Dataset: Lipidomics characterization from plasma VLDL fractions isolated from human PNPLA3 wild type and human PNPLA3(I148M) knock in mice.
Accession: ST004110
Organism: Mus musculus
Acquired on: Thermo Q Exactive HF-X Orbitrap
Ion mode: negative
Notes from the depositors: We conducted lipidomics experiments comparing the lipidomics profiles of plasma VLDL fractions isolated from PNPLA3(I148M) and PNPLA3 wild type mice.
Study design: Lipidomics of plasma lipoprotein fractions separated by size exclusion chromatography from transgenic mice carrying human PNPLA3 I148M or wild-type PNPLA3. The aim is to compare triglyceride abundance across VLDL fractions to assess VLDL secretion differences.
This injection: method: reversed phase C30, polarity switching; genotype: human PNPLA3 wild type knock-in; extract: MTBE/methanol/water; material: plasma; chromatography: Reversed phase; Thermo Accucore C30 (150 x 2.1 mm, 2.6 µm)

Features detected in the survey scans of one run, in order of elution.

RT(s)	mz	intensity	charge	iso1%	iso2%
957	484.4464	7.7e4	-	-	-
957	573.8912	6.0e4	-	-	-
958	248.9494	2.3e5	-	-	-
958	358.0864	8.2e4	-	-	-
958	567.5369	8.1e4	-	-	-
958	346.9976	7.8e4	-	-	-
958	399.9603	7.6e4	-	-	-
958	458.8945	7.4e4	-	-	-
958	455.1518	7.4e4	-	-	-
958	611.5619	6.5e4	-	-	-
958	513.4521	5.7e4	-	-	-
958	550.8805	1.1e5	-	-	-
958	231.1102	8.9e4	-	-	-
958	278.1112	8.3e4	-	-	-
958	456.8983	7.9e4	-	-	-
958	404.0942	6.7e4	-	-	-
958	616.8703	5.8e4	-	-	-
959	245.9891	9.1e4	-	-	-
959	472.9361	7.9e4	-	-	-
959	427.9714	6.1e4	-	-	-
959	253.0895	5.4e4	-	-	-
960	303.9142	1.1e5	-	-	-
960	443.1514	9.0e4	-	-	-
960	610.8426	7.8e4	-	-	-
960	414.1247	6.8e4	-	-	-
960	638.8127	6.3e4	-	-	-
961	304.9145	1.0e5	-	-	-
962	582.9090	9.8e4	-	-	-
962	484.9550	9.7e4	-	-	-
962	471.9435	8.2e4	-	-	-
963	230.0979	8.7e4	-	-	-
964	248.8301	1.1e5	-	-	-
964	249.2135	9.3e4	-	-	-
964	492.8559	5.8e4	-	-	-
965	300.0814	7.6e4	-	-	-
966	1029.8734	5.6e4	-	-	-
966	415.9250	6.6e4	-	-	-
966	396.8916	6.0e4	-	-	-
967	590.8986	5.4e4	-	-	-
968	652.8291	9.6e4	-	-	-
968	576.8824	6.2e4	-	-	-
969	483.4428	1.9e5	-	-	-
969	249.9640	1.5e5	-	-	-
969	249.2202	8.4e4	-	-	-
969	793.6302	5.5e4	-	-	-
970	249.0095	1.7e5	-	-	-
970	455.4112	7.2e4	-	-	-
971	609.5588	1.2e5	-	-	-
971	285.9094	9.6e4	-	-	-
971	840.9464	9.5e4	-	-	-
971	770.9607	8.6e4	-	-	-
971	248.8265	8.5e4	-	-	-
971	284.9429	8.4e4	-	-	-
971	342.0533	6.5e4	-	-	-
972	677.5462	1.2e5	-	-	-
972	339.9047	8.6e4	-	-	-
972	556.5009	8.4e4	-	-	-
973	484.4464	7.8e4	-	-	-
973	512.4773	6.3e4	-	-	-
973	287.0696	1.1e5	-	-	-
975	225.8970	1.2e5	-	-	-
975	249.1172	9.9e4	-	-	-
975	743.5962	7.5e4	-	-	-
975	414.1247	6.8e4	-	-	-
975	362.9415	6.6e4	-	-	-
975	239.9028	6.6e4	-	-	-
976	735.5823	1.1e5	-	-	-
976	243.0605	1.0e5	-	-	-
976	624.8592	7.5e4	-	-	-
976	699.4979	7.3e4	-	-	-
976	428.1016	5.5e4	-	-	-
977	249.9639	2.1e5	-	-	-
977	329.1586	1.1e5	-	-	-
977	202.9179	1.1e5	-	-	-
977	756.9455	8.9e4	-	-	-
979	249.1196	1.0e5	-	-	-
979	540.5090	5.8e4	-	-	-
980	514.9220	7.5e4	-	-	-
980	209.9265	7.4e4	-	-	-
981	507.2073	1.1e5	-	-	-
981	230.0415	9.8e4	-	-	-
981	552.9427	8.9e4	-	-	-
981	300.0819	8.5e4	-	-	-
981	306.9193	6.8e4	-	-	-
981	266.9103	6.2e4	-	-	-
982	349.8753	8.4e4	-	-	-
982	315.0820	7.6e4	-	-	-
982	235.9193	6.7e4	-	-	-
982	922.9462	5.5e4	-	-	-
983	346.9975	8.5e4	-	-	-
983	301.1154	8.1e4	-	-	-
983	1029.8722	7.4e4	-	-	-
984	243.0605	8.0e4	-	-	-
985	216.1178	7.9e4	-	-	-
985	500.4395	6.9e4	-	-	-
985	227.0282	5.7e4	-	-	-
986	357.1154	1.0e5	-	-	-
986	238.0079	1.0e5	-	-	-
986	523.5098	9.4e4	-	-	-
986	209.1543	8.8e4	-	-	-
